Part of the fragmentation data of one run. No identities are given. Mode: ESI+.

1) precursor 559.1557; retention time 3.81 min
vs (> 70 %)	162.055
s (30–70 %)	190.050
m (10–30 %)	163.058, 208.060
w (≤ 10 %)	127.039, 191.052, 207.065, 262.070, 316.084, 334.091

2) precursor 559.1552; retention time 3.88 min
vs (> 70 %)	162.055
m (10–30 %)	163.058, 190.050, 208.060
w (≤ 10 %)	191.050, 207.065, 209.066, 262.069, 279.039, 334.095

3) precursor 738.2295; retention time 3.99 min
vs (> 70 %)	207.065
m (10–30 %)	162.055, 175.039, 208.065
w (≤ 10 %)	147.046, 190.051, 316.083, 351.106, 369.120, 370.121

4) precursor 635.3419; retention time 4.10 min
vs (> 70 %)	260.107
s (30–70 %)	104.053, 149.075
m (10–30 %)	177.087, 179.118, 232.111, 243.080, 243.134, 261.158, 373.194

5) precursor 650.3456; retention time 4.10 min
vs (> 70 %)	337.105
m (10–30 %)	104.055, 162.055, 207.067, 260.104, 338.109
w (≤ 10 %)	120.083, 371.083, 475.107, 546.624

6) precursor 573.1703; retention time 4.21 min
vs (> 70 %)	162.055, 207.065
s (30–70 %)	190.049
m (10–30 %)	175.039, 208.063, 222.075
w (≤ 10 %)	147.043, 163.059, 191.053, 516.181

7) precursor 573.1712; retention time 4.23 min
vs (> 70 %)	162.055
m (10–30 %)	190.050, 207.065, 208.061
w (≤ 10 %)	109.027, 147.043, 163.058, 175.038, 222.075, 334.089

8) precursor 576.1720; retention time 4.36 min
vs (> 70 %)	207.065
s (30–70 %)	175.038
m (10–30 %)	162.057
w (≤ 10 %)	109.031, 147.046, 176.041, 207.029, 208.062

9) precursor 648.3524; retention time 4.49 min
vs (> 70 %)	337.105
m (10–30 %)	104.052, 207.064, 338.109
w (≤ 10 %)	120.077, 146.062, 162.053, 258.117, 260.104, 499.237

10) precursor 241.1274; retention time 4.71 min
vs (> 70 %)	147.044
s (30–70 %)	91.055, 119.049, 175.040
m (10–30 %)	149.024, 157.038, 164.047, 179.071, 192.039, 207.065

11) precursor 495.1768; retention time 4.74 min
vs (> 70 %)	130.064
m (10–30 %)	131.068, 261.071
w (≤ 10 %)	178.046, 207.064

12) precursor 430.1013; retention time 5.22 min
vs (> 70 %)	177.055
s (30–70 %)	145.027
m (10–30 %)	117.033, 149.058, 178.058, 219.017, 287.042
w (≤ 10 %)	146.031, 261.032, 311.044

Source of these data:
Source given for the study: food metagenome
Acquired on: maXis
Preparation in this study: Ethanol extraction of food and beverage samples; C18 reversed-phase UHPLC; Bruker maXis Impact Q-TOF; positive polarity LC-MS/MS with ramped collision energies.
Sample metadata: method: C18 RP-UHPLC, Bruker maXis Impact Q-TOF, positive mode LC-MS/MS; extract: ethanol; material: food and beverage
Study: Global Foodomics dataset 3500
Keywords: food
